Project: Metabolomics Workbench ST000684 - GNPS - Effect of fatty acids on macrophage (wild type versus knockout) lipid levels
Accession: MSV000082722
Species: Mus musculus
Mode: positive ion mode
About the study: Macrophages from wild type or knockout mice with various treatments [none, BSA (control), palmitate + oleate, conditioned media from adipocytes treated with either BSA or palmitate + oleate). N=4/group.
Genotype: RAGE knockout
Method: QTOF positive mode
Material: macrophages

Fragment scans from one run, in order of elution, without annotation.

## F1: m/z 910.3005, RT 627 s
604.8298 1
605.8408 14
606.8481 18
607.8527 17
608.8600 15
609.8641 12
610.8699 9
611.8785 6
612.8825 3
613.9041 1
831.5392 1
907.4004 1
910.3041 100

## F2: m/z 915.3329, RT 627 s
609.8669 7
610.8713 50
611.8779 54
612.8840 38
613.8896 17
614.8913 3
912.4108 1
915.3301 100

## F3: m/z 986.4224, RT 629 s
86.0733 1
88.1123 8
89.0686 1
603.5381 1
637.5474 2
638.5568 7
639.5578 8
701.5341 1
729.5627 1
969.7306 1
969.8034 5
969.8380 2
970.0018 1
986.4114 100

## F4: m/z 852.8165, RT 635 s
549.4847 5
550.4893 15
551.4976 31
552.5058 44
553.5082 48
577.5156 26
578.5229 68
579.5245 100
580.5338 13
581.5393 13
606.5536 5
607.5615 5
801.6301 4
835.7692 3

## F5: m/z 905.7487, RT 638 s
579.5297 7
602.5188 5
603.5282 29
604.5348 72
605.5371 100
606.5433 74
607.5563 13
608.5502 5
628.5625 7
632.5599 12
870.8097 6
888.8010 16
902.8553 6
905.7435 38

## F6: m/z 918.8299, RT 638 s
59.0621 2
612.8720 2
613.8911 22
614.8947 31
615.9088 2
780.7576 15
828.6741 2
836.8299 2
858.7153 2
883.8163 29
900.7789 2
901.9286 2
901.9673 3
918.8271 100

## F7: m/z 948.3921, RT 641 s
599.5471 1
601.5505 1
611.8788 8
612.8815 10
613.8837 3
642.9232 2
643.9341 23
644.9405 18
645.9471 6
646.9589 1
863.7466 1
890.7770 2
931.8156 3
948.3952 100

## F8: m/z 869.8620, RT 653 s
254.2552 1
579.5334 16
580.5368 65
581.5391 100
582.5422 87
867.0450 1

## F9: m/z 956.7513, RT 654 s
315.2682 3
579.5339 10
601.5140 3
605.5485 7
607.5634 11
629.5491 3
655.5644 39
657.5808 11
659.5992 3
683.5961 13
871.7700 100
874.7831 7
912.7673 4
939.8284 26

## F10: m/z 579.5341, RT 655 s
253.2517 2
301.1406 80
302.1458 1
579.5336 100

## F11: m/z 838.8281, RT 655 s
537.5196 10
538.5269 18
539.5290 24
553.5108 8
563.5422 21
564.5427 80
565.5438 100
567.5585 6
578.5228 8
579.5308 10
592.5737 6
593.5822 8
653.5490 22
821.7836 24

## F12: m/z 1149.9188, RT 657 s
301.1407 3
871.7678 100
872.7742 2
1149.9348 39

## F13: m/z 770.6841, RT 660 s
147.1171 2
161.1325 2
175.1460 2
184.0737 2
243.2097 2
367.3340 9
369.3499 98
629.5450 12
655.5624 18
705.4605 2
727.4562 2
753.5387 5
753.6500 3
770.6819 100

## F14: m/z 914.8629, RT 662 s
537.5224 59
563.5391 66
565.5551 47
591.5696 15
613.5549 21
615.5683 33
627.5352 10
628.5386 14
629.5427 26
641.5850 84
655.5637 39
656.5681 42
657.5711 63
897.8243 100

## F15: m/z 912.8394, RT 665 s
268.2999 2
341.3037 5
591.5716 1
599.5054 4
627.5324 74
628.5440 1
655.5660 12
895.8098 2
912.8278 100

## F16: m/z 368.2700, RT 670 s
88.1122 100
89.1155 51
90.1184 5
102.1280 2
199.9675 4
280.0859 1
281.1018 1
302.1444 1
323.3167 4
333.2833 1
351.2355 2
368.2657 56

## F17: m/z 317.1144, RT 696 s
59.0633 1
88.1123 4
128.9528 2
210.9891 2
256.9650 5
257.2550 2
258.2453 2
275.1474 2
282.2148 1
282.2500 2
298.9002 1
299.1565 3
300.1644 3
317.1128 100

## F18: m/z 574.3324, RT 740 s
149.0222 51
205.0845 36
279.1581 100
296.1844 4
574.3383 7

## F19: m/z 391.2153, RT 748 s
57.0722 2
71.0865 3
113.1321 3
121.0278 2
149.0225 100
167.0331 13
261.1470 3
279.1589 9
